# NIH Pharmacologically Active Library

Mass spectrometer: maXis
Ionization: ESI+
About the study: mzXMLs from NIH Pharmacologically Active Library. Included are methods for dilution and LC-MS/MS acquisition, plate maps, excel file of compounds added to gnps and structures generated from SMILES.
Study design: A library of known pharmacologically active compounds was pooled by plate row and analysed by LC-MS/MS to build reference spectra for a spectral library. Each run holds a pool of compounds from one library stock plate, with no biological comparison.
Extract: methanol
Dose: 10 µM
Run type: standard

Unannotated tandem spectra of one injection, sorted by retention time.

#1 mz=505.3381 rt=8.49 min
{"peak_mz": [505.3321,490.4007,373.1902,282.8240,243.1222,186.8873,184.8940,167.9913,119.0864,117.1052], "abundance": [100,18,17,16,18,16,19,16,15,17]}

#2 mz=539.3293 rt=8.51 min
{"peak_mz": [537.3962,537.2700,537.2262,536.4330,497.3521,497.2810,465.2440,332.7453,225.8837,184.8919], "abundance": [57,56,69,60,62,100,56,52,50,52]}

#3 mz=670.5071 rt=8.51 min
{"peak_mz": [670.4980,668.1175,627.4166,609.4310,559.3732,558.3720,446.2421,334.1252,178.1679,168.2030], "abundance": [100,20,24,20,28,23,39,33,21,22]}

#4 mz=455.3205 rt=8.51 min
{"peak_mz": [455.3268,436.2192,355.1922,316.2829,281.0997,272.0277,191.1615,181.1799,176.1388,63.9240], "abundance": [82,77,100,70,96,75,70,70,88,77]}

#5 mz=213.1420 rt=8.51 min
{"peak_mz": [201.1228,198.1111,197.1124,196.1094,184.0922,183.0927,172.1012,156.0706,139.0553,115.0596], "abundance": [37,62,51,35,50,100,45,62,35,37]}

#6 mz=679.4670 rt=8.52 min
{"peak_mz": [679.4634,677.4478,638.4119,530.3610,506.3243,236.9765,216.1409,183.1004,144.0681,119.0930], "abundance": [100,37,16,17,18,17,16,16,17,16]}

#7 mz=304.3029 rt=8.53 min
{"peak_mz": [304.3049,288.2150,241.1678,213.2393,212.2377,204.1827,184.1090,158.0991,106.0669,91.0564], "abundance": [72,29,34,31,100,36,31,34,31,49]}

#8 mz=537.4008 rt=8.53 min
{"peak_mz": [537.3945,534.8255,534.3362,497.3939,242.1301,226.8929,211.0073,185.8848,155.0632,133.1120], "abundance": [100,46,49,61,47,43,44,53,42,46]}

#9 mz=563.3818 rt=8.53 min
{"peak_mz": [563.3802,561.3987,561.3684,539.3365,465.2483,461.7647,419.2735,310.3132,252.8786,235.8932], "abundance": [100,24,17,13,18,12,13,14,14,19]}

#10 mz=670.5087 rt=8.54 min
{"peak_mz": [670.5023,668.8688,559.3761,558.3640,505.2546,473.9734,447.2601,446.2494,354.2102,202.8482], "abundance": [100,31,33,30,38,36,29,57,31,29]}

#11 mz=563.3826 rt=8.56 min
{"peak_mz": [563.3743,561.3935,560.4169,525.2853,521.3698,273.1671,184.8902,119.0886,92.0453,73.9187], "abundance": [100,24,11,10,10,13,11,10,11,10]}

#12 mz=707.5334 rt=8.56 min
{"peak_mz": [705.4887,587.4221,586.4286,530.3806,475.3245,474.3162,344.1982,282.1483,123.0937,122.0971], "abundance": [29,18,34,41,18,59,21,18,34,100]}

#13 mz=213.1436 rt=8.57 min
{"peak_mz": [197.1080,194.0949,184.1149,184.0923,183.0887,180.0884,171.0964,169.0763,168.0876,142.0708], "abundance": [42,43,41,44,95,51,56,100,48,45]}

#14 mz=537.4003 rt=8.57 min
{"peak_mz": [537.3953,509.1402,369.2046,363.7803,234.1416,226.9570,215.0944,208.8846,129.9871,92.1102], "abundance": [100,6,11,6,6,6,6,6,7,6]}

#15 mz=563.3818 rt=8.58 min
{"peak_mz": [563.3735,561.3977,561.3233,487.0302,481.3457,301.1420,299.2936,283.2926,240.1656,226.7877], "abundance": [100,64,14,14,19,15,15,16,14,18]}

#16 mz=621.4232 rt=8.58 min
{"peak_mz": [621.4186,579.3219,577.3345,537.4028,411.1404,409.1481,244.9579,242.9540,240.9581,168.9399], "abundance": [100,33,42,29,44,28,34,87,72,47]}

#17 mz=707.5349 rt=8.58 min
{"peak_mz": [530.3817,475.3196,474.3118,418.2362,362.1915,359.1714,260.1234,210.0656,122.0974,107.0728], "abundance": [61,37,49,47,27,28,28,29,100,49]}

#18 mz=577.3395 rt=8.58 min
{"peak_mz": [575.4136,575.3936,409.1447,265.1485,242.9507,241.9616,240.9569,168.9341,140.9390,123.1449], "abundance": [42,19,19,17,28,19,100,25,17,20]}

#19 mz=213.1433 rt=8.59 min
{"peak_mz": [196.0953,183.0914,172.1111,171.1022,156.0698,155.0680,146.0624,142.1134,142.0659,115.0584], "abundance": [37,100,55,76,48,45,42,40,35,38]}

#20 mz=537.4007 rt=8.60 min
{"peak_mz": [537.3942,535.3253,483.4093,476.6591,370.2203,369.2134,326.2999,282.0280,274.8316,274.8066], "abundance": [100,2,2,2,2,4,2,2,2,2]}

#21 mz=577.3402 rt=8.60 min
{"peak_mz": [577.3318,575.4210,575.3798,574.4082,409.1440,242.9591,240.9615,222.9468,186.9484,168.9339], "abundance": [32,33,32,22,19,35,100,19,27,38]}

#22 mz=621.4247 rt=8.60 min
{"peak_mz": [621.4166,619.4109,580.3209,579.3268,578.3354,243.9589,242.9566,240.9606,222.9539,186.9500], "abundance": [96,37,33,91,44,31,97,100,31,32]}

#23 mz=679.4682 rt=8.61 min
{"peak_mz": [677.6321,677.2436,627.4114,590.3761,437.2839,401.2068,190.0294,175.1338,167.0897,121.0929], "abundance": [90,79,93,100,77,75,75,85,82,80]}

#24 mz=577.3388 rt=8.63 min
{"peak_mz": [575.3770,574.4066,412.1518,411.1436,410.1473,409.1439,242.9583,241.9605,240.9584,186.9485], "abundance": [33,23,23,33,23,32,46,28,100,26]}

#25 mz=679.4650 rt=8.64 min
{"peak_mz": [679.4563,677.4570,677.1184,646.4478,563.3697,537.3923,338.3670,171.0829,147.0914,135.1149], "abundance": [100,30,13,14,13,19,13,12,13,12]}

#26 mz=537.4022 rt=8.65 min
{"peak_mz": [537.3943,535.3299,493.0400,464.3000,424.0304,370.2007,369.2120,318.7938,153.8981,91.0000], "abundance": [100,1,1,1,1,1,3,1,1,1]}

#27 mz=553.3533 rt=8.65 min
{"peak_mz": [551.6378,551.3400,550.6406,498.2817,497.2762,497.2162,454.9216,441.2169,385.1568,173.0880], "abundance": [9,20,18,29,100,14,10,15,12,10]}

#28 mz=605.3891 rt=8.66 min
{"peak_mz": [603.4055,574.3873,540.3925,538.4015,537.3898,437.8085,390.6846,378.1589,361.4082,143.0094], "abundance": [38,26,22,37,100,21,23,26,22,26]}

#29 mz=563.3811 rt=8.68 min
{"peak_mz": [563.3765,561.5200,561.3932,525.8514,487.3514,329.3270,283.2796,282.2820,184.1144,122.1069], "abundance": [100,10,23,7,7,7,8,8,8,9]}

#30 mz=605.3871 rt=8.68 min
{"peak_mz": [603.4113,588.4677,538.3931,537.3964,469.9739,270.1763,269.1402,210.1842,145.0133,57.9126], "abundance": [100,34,45,90,29,35,31,27,30,28]}

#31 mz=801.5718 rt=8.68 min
{"peak_mz": [801.5668,751.3556,749.3470,678.3475,544.8880,544.3654,543.3188,537.3946,316.1909,228.2058], "abundance": [100,15,36,18,16,29,24,33,17,18]}

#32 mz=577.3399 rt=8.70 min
{"peak_mz": [577.3351,575.4331,411.1451,242.9537,241.9615,240.9579,222.9449,186.9520,170.9352,168.9410], "abundance": [40,28,56,100,38,57,28,28,26,32]}

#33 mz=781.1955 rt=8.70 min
{"peak_mz": [781.1893,777.5645,566.6915,396.2793,361.0304,342.0126,286.0064,285.0190,267.9970,267.0012], "abundance": [100,23,14,14,18,13,21,13,13,16]}

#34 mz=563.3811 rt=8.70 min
{"peak_mz": [563.3741,561.4588,561.4025,561.3640,547.8426,529.1339,459.2538,230.1485,193.1398,139.0742], "abundance": [100,19,40,27,18,19,17,19,19,21]}

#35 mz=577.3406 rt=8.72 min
{"peak_mz": [575.4311,411.1497,409.1461,242.9559,240.9604,235.9057,222.9376,170.9390,168.9384,150.9473], "abundance": [24,37,35,67,100,18,26,18,32,15]}

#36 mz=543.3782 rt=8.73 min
{"peak_mz": [541.4116,540.4391,540.3941,539.4481,431.2542,389.2585,254.9707,164.8643,162.9384,136.1233], "abundance": [52,24,100,25,23,22,24,20,24,25]}

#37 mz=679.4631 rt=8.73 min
{"peak_mz": [679.4597,677.9518,677.4670,497.3013,460.5600,431.2789,413.2643,305.0894,194.1230,109.1080], "abundance": [100,17,32,19,17,21,18,17,17,18]}

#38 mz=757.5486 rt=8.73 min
{"peak_mz": [757.5425,754.8440,753.7726,709.3826,697.6687,676.5457,538.4022,390.8622,313.2079,245.1094], "abundance": [100,17,17,18,19,17,19,18,18,16]}

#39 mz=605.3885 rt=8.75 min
{"peak_mz": [603.4125,603.2175,601.4217,594.7663,564.4196,539.4077,538.3848,537.3956,311.7196,155.0436], "abundance": [43,21,21,26,22,21,79,100,26,30]}

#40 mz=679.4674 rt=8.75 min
{"peak_mz": [679.4585,677.7781,677.4946,677.4804,677.4456,676.4346,538.4061,503.3109,181.0568,117.0903], "abundance": [100,20,22,40,39,17,20,20,19,19]}

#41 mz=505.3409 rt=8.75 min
{"peak_mz": [505.3336,408.8014,390.0323,373.1293,345.3369,265.1264,254.2479,189.1281,156.0986,135.1197], "abundance": [100,23,25,23,23,23,25,27,32,24]}

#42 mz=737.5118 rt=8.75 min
{"peak_mz": [735.7511,735.5000,721.4825,537.4005,452.7810,449.9648,400.2074,387.2074,184.0930,117.0860], "abundance": [39,100,40,51,46,41,39,33,41,33]}

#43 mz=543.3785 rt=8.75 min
{"peak_mz": [541.4097,541.3585,540.3940,539.3878,493.7613,314.2089,234.9743,232.0091,162.9380,129.9917], "abundance": [55,44,100,52,42,39,37,36,51,40]}

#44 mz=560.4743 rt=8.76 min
{"peak_mz": [558.4458,557.4232,537.3975,447.2628,381.3319,335.1534,230.8676,220.9872,208.2498,160.1227], "abundance": [100,74,80,77,90,80,75,66,67,72]}

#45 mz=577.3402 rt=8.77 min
{"peak_mz": [577.3403,575.4108,411.1439,410.1524,409.1567,409.1305,242.9542,240.9564,203.9441,168.9402], "abundance": [13,15,24,14,25,36,21,100,12,14]}

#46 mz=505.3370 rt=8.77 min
{"peak_mz": [505.3369,503.4178,503.3863,503.3333,471.3086,317.9916,306.8684,223.1463,155.0733,121.8960], "abundance": [100,20,34,21,23,20,20,17,17,18]}

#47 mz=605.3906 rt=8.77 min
{"peak_mz": [605.3863,603.4105,563.4460,538.3919,537.3978,537.0054,479.5625,326.8183,227.1900,199.1043], "abundance": [48,58,34,78,100,32,32,34,37,32]}

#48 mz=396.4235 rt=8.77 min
{"peak_mz": [393.7241,376.1263,349.2462,340.3612,256.1429,170.0954,160.8640,158.1548,130.1598,121.1019], "abundance": [40,33,45,75,35,38,32,36,100,31]}

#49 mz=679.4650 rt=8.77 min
{"peak_mz": [679.4574,677.4462,676.4566,562.6291,539.3623,537.3975,435.0898,196.8947,185.1070,120.0943], "abundance": [100,32,25,17,19,20,18,20,17,18]}

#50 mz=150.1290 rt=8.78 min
{"peak_mz": [150.1268,135.1024,133.0837,131.8431,121.0899,121.0734,120.0802,106.0670,93.0794], "abundance": [46,100,82,35,49,42,43,48,42]}

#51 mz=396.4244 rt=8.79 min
{"peak_mz": [396.4203,394.2257,356.9841,354.1244,285.3134,284.3014,157.1472,128.1421,128.0497,109.0994], "abundance": [100,24,21,21,21,40,23,25,21,21]}

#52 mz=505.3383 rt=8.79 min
{"peak_mz": [505.3353,503.4302,503.3356,503.2886,502.3826,457.2700,260.3069,256.1588,226.8361,107.0696], "abundance": [100,23,22,36,23,21,29,26,22,22]}

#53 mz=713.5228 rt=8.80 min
{"peak_mz": [713.5294,711.4903,711.4334,710.4695,671.4663,669.4310,544.3265,537.3941,438.2798,117.0171], "abundance": [100,22,17,17,19,16,19,17,16,16]}

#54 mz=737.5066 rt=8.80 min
{"peak_mz": [737.5021,735.4730,711.4513,698.7624,681.4412,627.8859,489.3178,467.2859,255.1659,250.1423], "abundance": [100,22,27,20,20,21,24,21,22,25]}

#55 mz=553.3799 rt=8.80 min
{"peak_mz": [551.6324,551.3632,550.6290,547.3536,545.1626,536.5120,518.4979,299.0602,94.0651,60.0787], "abundance": [55,100,39,44,35,38,41,38,36,35]}

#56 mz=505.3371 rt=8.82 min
{"peak_mz": [505.3399,503.3418,503.3155,471.2872,446.3501,437.8593,199.0932,156.0937,139.1189,119.8698], "abundance": [100,28,26,31,29,38,27,33,33,27]}

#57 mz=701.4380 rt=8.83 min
{"peak_mz": [699.4153,646.3853,645.3688,590.2612,589.2919,576.8667,497.2782,439.2100,345.2114,293.2038], "abundance": [35,37,100,31,46,31,47,47,35,33]}

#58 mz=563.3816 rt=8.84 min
{"peak_mz": [563.3771,561.3947,560.4316,560.3952,498.2029,279.3178,241.1590,230.1939,171.1093,130.1075], "abundance": [100,55,20,17,17,19,18,17,22,16]}

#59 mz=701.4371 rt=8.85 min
{"peak_mz": [699.4771,647.3555,646.3592,645.3657,644.3635,629.3284,590.3116,589.2929,356.0749,133.0846], "abundance": [61,39,100,58,54,39,42,37,39,38]}

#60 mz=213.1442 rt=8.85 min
{"peak_mz": [186.1321,183.0912,169.0804,168.0871,156.0937,156.0771,156.0340,143.0736,118.0659,117.1464], "abundance": [48,100,62,56,49,84,50,51,50,55]}

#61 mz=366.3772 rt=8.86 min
{"peak_mz": [324.3774,310.3436,284.2971,228.8399,225.1427,170.1576,149.1335,140.1182,134.0714,99.0835], "abundance": [81,54,85,54,57,56,100,53,65,55]}

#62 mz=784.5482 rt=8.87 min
{"peak_mz": [607.3856,552.3267,551.3308,496.2748,495.2600,439.2078,124.0883,123.0905,122.0986,107.0747], "abundance": [8,8,9,7,8,10,15,14,100,9]}

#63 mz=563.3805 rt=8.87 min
{"peak_mz": [563.3750,561.4139,561.3952,561.3797,560.3719,533.5334,524.3832,451.3760,362.2112,330.6541], "abundance": [100,16,16,13,14,11,11,11,11,12]}

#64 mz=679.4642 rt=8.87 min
{"peak_mz": [679.4612,664.4633,663.4540,607.3894,552.3328,551.3232,495.2655,440.2048,439.2018,383.1436], "abundance": [91,23,27,60,21,68,100,21,68,43]}

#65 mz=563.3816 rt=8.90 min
{"peak_mz": [563.3748,561.4988,561.3981,561.3651,521.4023,338.0453,315.1551,226.9483,158.9702,133.0983], "abundance": [100,13,11,13,15,13,18,12,12,13]}

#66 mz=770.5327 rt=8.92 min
{"peak_mz": [768.5497,686.4364,685.4294,663.4517,551.3223,495.2608,439.2927,158.9623,109.0800,108.0823], "abundance": [6,6,13,5,6,11,10,5,22,100]}

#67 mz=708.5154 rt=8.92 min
{"peak_mz": [687.4659,669.4479,608.3972,607.3853,552.3422,551.3348,496.2693,495.2610,439.2013,383.1461], "abundance": [25,22,28,27,29,57,23,100,76,38]}

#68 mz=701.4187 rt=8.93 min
{"peak_mz": [701.4169,699.4673,698.9901,698.4802,677.6949,365.2059,289.1011,228.1383,226.9426,184.1307], "abundance": [56,100,39,30,29,32,28,28,29,40]}

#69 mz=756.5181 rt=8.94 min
{"peak_mz": [702.0593,699.4619,692.4263,687.4313,686.4393,685.4319,463.8930,424.2816,94.0662,64.8872], "abundance": [7,7,7,27,58,100,7,7,58,7]}

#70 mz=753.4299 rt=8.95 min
{"peak_mz": [751.5032,719.2706,709.3747,687.4390,686.4366,685.8484,685.4355,662.3430,489.3044,94.0654], "abundance": [6,5,6,24,55,5,100,5,6,23]}

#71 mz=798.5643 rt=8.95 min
{"peak_mz": [795.5363,551.3217,495.2597,138.1018,137.1111,136.1135,135.1039,134.0977,121.0909,107.0716], "abundance": [7,6,4,10,11,100,7,14,6,8]}

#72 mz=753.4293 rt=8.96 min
{"peak_mz": [720.3879,687.4370,686.4341,685.4343,684.7557,648.2963,577.3535,495.2809,108.9559,94.0662], "abundance": [5,13,57,100,5,8,6,6,6,23]}

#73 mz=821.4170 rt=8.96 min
{"peak_mz": [765.4555,688.4492,687.4413,686.4371,685.4339,164.1419,163.1214,162.1284,161.1062,158.0970], "abundance": [7,11,21,52,100,12,15,19,35,55]}

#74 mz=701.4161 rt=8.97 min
{"peak_mz": [701.4131,699.7249,699.4733,698.9904,697.8046,685.4393,506.7814,405.2395,358.8928,356.1908], "abundance": [100,56,59,69,63,91,74,54,64,56]}

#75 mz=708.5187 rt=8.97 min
{"peak_mz": [705.4602,669.4445,663.4302,608.4001,607.3799,552.3214,551.3279,495.2618,439.2025,383.1378], "abundance": [32,35,30,38,44,29,75,100,53,36]}

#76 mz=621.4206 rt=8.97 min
{"peak_mz": [619.5499,619.3932,592.1089,577.3870,577.3392,564.0977,559.0746,271.1619,176.0781,135.1196], "abundance": [63,100,59,70,59,70,64,67,70,58]}

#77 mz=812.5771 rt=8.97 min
{"peak_mz": [809.5499,685.4324,158.1091,152.1322,150.1282,149.1100,148.1121,147.0925,133.0906,67.0826], "abundance": [8,12,6,11,100,9,28,27,6,7]}

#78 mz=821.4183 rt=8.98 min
{"peak_mz": [778.5338,687.4408,686.4374,685.4323,584.4001,162.1260,161.1085,159.0987,158.0966,156.1375], "abundance": [6,13,43,100,5,17,23,5,22,10]}

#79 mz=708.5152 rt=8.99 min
{"peak_mz": [687.4666,664.4683,663.4412,607.3852,551.3256,496.2644,495.2716,440.2064,439.2069,327.0728], "abundance": [35,35,36,76,70,34,100,38,44,52]}

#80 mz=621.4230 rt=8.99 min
{"peak_mz": [621.4152,619.9117,619.3928,619.0845,590.3814,585.3724,554.3835,459.2963,360.0174,94.0709], "abundance": [100,11,21,11,22,15,11,13,11,11]}

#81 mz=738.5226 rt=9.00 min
{"peak_mz": [736.9984,736.5499,736.4496,685.4210,608.3936,551.3231,496.2470,495.2642,409.2722,226.9548], "abundance": [83,59,90,86,63,70,72,100,71,81]}

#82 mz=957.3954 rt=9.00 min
{"peak_mz": [954.6128,686.4357,685.4274,566.6912,298.2521,297.2386,295.1989,240.1645,226.9524,158.9652], "abundance": [21,22,53,23,24,20,24,21,100,47]}

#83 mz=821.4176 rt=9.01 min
{"peak_mz": [687.4436,686.4371,685.4367,163.1250,162.1278,161.1078,158.9657,158.0956,147.1049,146.0843], "abundance": [18,65,100,9,26,20,16,34,12,9]}

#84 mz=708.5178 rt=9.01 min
{"peak_mz": [664.4453,663.4518,608.3976,607.3920,551.3345,496.2701,495.2662,440.1992,439.1966,383.1376], "abundance": [20,28,25,42,75,41,100,21,37,30]}

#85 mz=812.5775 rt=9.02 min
{"peak_mz": [810.5222,504.1150,154.0983,152.1080,151.1289,150.1282,149.1084,148.1121,147.0930,130.0733], "abundance": [11,10,9,11,19,100,13,39,24,10]}

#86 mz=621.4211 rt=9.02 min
{"peak_mz": [621.4209,619.3981,619.3867,509.4826,380.2522,316.1664,313.1810,311.2907,226.9482,207.0338], "abundance": [100,17,35,18,15,16,24,14,14,13]}

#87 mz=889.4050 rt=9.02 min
{"peak_mz": [686.4382,685.4386,229.1456,228.1757,227.1567,226.9508,226.2150,226.1435,225.1344,158.9638], "abundance": [34,86,49,64,59,61,36,37,32,100]}

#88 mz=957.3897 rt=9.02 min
{"peak_mz": [687.4287,686.4409,685.4301,299.2124,298.2466,291.1599,291.1148,226.9527,219.0270,158.9645], "abundance": [20,30,35,18,37,17,18,100,17,17]}

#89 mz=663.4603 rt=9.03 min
{"peak_mz": [607.3896,552.3298,551.3283,496.2686,495.2662,440.2079,439.2040,384.1440,383.1424,327.0782], "abundance": [10,12,37,29,100,25,89,20,77,37]}

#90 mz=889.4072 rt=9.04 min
{"peak_mz": [230.1472,229.1367,228.1778,228.1352,226.9521,225.1397,224.1310,158.9647,94.8872,85.8667], "abundance": [48,63,63,53,100,91,55,99,39,39]}

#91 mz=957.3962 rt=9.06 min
{"peak_mz": [686.4211,685.4342,300.2158,299.2094,298.2102,298.1380,295.2092,290.2864,226.9497,158.9644], "abundance": [37,45,21,29,20,22,21,28,100,95]}

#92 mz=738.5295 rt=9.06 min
{"peak_mz": [735.8094,729.5118,686.4181,663.4748,551.3475,406.2215,404.2503,398.8820,225.0408,129.9892], "abundance": [98,98,90,88,100,86,94,86,98,86]}

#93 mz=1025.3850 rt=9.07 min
{"peak_mz": [724.2212,685.4355,362.3168,362.2675,358.2030,252.8894,226.9494,208.0227,184.8912,158.9641], "abundance": [20,41,22,19,21,25,100,20,26,91]}

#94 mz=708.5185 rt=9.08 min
{"peak_mz": [663.4460,608.3939,607.3875,552.3286,551.3282,496.2695,495.2644,440.2084,439.2045,383.1391], "abundance": [27,31,57,31,80,41,100,24,99,49]}

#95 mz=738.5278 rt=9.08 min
{"peak_mz": [735.5101,716.1621,698.6936,694.4127,607.3878,495.2638,409.2520,366.2144,246.8479,222.9173], "abundance": [78,52,53,53,49,100,50,60,54,51]}

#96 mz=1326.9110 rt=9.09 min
{"peak_mz": [665.4506,664.4537,663.4532,608.4130,607.3899,553.3407,552.3316,551.3287,496.2762,495.2686], "abundance": [54,31,77,24,100,28,33,95,55,70]}

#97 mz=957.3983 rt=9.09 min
{"peak_mz": [687.4370,686.4489,685.4355,299.2079,298.2531,291.1785,226.9515,220.1151,206.2527,158.9644], "abundance": [20,31,53,42,26,22,100,22,19,60]}

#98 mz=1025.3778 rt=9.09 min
{"peak_mz": [691.9394,690.2494,686.4250,685.4373,365.2299,363.2684,362.2468,226.9529,218.0853,158.9666], "abundance": [21,17,23,45,18,16,25,100,18,53]}

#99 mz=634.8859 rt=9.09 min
{"peak_mz": [632.4521,578.3727,442.2509,427.2170,359.2248,303.6933,264.8541,247.2139,226.9539,158.9647], "abundance": [26,29,22,21,21,23,23,32,100,25]}

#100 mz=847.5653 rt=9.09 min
{"peak_mz": [736.3137,686.4305,685.4425,189.1320,188.1084,187.1220,186.1304,186.0952,185.1092,182.1949], "abundance": [37,77,92,47,53,90,100,39,81,47]}

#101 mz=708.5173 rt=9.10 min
{"peak_mz": [608.3843,607.3925,552.3332,551.3300,496.2690,495.2657,440.2021,439.2043,384.1443,383.1428], "abundance": [16,35,13,55,38,100,31,95,14,44]}

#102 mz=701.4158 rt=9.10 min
{"peak_mz": [699.4301,676.1257,659.4468,484.2720,359.8701,297.1631,226.9507,158.9628,158.0541,99.8735], "abundance": [50,35,32,33,36,32,100,53,30,30]}

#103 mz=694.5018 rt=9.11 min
{"peak_mz": [608.3863,552.6788,552.3284,551.3376,551.3124,496.2694,495.2589,440.1993,439.2097,384.1401], "abundance": [60,30,60,78,41,38,92,37,100,30]}

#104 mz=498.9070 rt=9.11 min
{"peak_mz": [413.1950,384.1506,349.2124,260.8882,226.9520,161.1416,158.9655,156.0040,125.9927,90.9925], "abundance": [49,54,49,47,57,52,100,60,60,45]}

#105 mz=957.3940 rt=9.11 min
{"peak_mz": [687.4337,686.4434,685.4385,295.1758,293.1615,292.2114,291.1825,241.1030,226.9505,158.9655], "abundance": [30,32,81,37,30,52,45,35,100,52]}

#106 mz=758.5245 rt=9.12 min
{"peak_mz": [711.4454,694.4229,689.4598,687.4542,685.4398,495.2672,94.0648,94.0438,79.9116,58.9853], "abundance": [28,27,26,43,33,33,100,26,29,33]}

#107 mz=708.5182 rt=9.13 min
{"peak_mz": [663.4496,608.3954,607.3907,552.3327,551.3254,496.2704,495.2652,440.2051,439.2006,383.1409], "abundance": [32,25,81,36,92,35,100,23,61,35]}

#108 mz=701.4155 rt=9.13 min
{"peak_mz": [701.4100,698.8616,657.4753,619.4160,494.3225,440.1980,377.1997,197.1152,158.9647,132.0738], "abundance": [100,23,22,23,22,21,22,23,29,22]}

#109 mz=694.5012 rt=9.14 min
{"peak_mz": [692.4613,691.4558,659.4211,607.3784,590.0910,552.3259,551.3372,495.2613,439.1995,165.0712], "abundance": [35,41,34,61,36,36,56,100,80,38]}

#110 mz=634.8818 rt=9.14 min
{"peak_mz": [505.3083,445.8029,302.1240,243.1221,226.9489,220.9337,195.0361,158.9644,145.9688,108.0913], "abundance": [54,50,52,42,99,69,42,100,55,74]}

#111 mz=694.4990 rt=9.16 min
{"peak_mz": [692.4437,607.3851,551.3350,496.2276,495.2637,441.2848,439.1965,404.7271,383.1397,311.3086], "abundance": [59,58,88,48,100,52,85,49,48,48]}

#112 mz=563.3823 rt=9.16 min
{"peak_mz": [563.3777,555.5699,542.9668,307.1043,296.8991,282.2858,235.9576,226.9545,152.1134,132.9812], "abundance": [100,28,27,23,24,25,32,22,26,30]}

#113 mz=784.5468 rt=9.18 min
{"peak_mz": [686.4424,608.3919,607.3802,551.3209,439.2036,383.1410,124.0870,123.0954,122.0971,60.0725], "abundance": [7,9,8,8,8,7,20,19,100,8]}

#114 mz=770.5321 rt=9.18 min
{"peak_mz": [748.4810,720.3812,685.4037,669.3067,468.8486,335.8786,313.1865,226.9528,109.0852,108.0814], "abundance": [17,17,19,21,18,21,19,34,38,100]}

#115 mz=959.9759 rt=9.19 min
{"peak_mz": [957.9761,939.3166,685.4391,465.2828,300.2160,299.2129,295.1218,201.0512,158.9712,129.9916], "abundance": [28,25,100,25,45,62,28,27,27,34]}

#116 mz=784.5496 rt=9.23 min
{"peak_mz": [721.5568,685.4313,566.1652,495.2656,453.8060,306.8960,158.9636,123.0925,122.0989,106.0648], "abundance": [15,16,12,20,14,14,14,32,100,12]}

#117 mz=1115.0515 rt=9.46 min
{"peak_mz": [981.4894,830.3754,827.4530,804.8467,789.9759,588.6801,223.9912,199.0591,196.0327,194.0371], "abundance": [16,18,20,15,15,15,14,19,43,100]}

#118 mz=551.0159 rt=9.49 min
{"peak_mz": [452.5055,441.4895,395.4871,388.7401,366.7440,233.7767,229.9159,117.9592,115.9613,47.0597], "abundance": [35,39,43,38,34,35,33,100,59,34]}
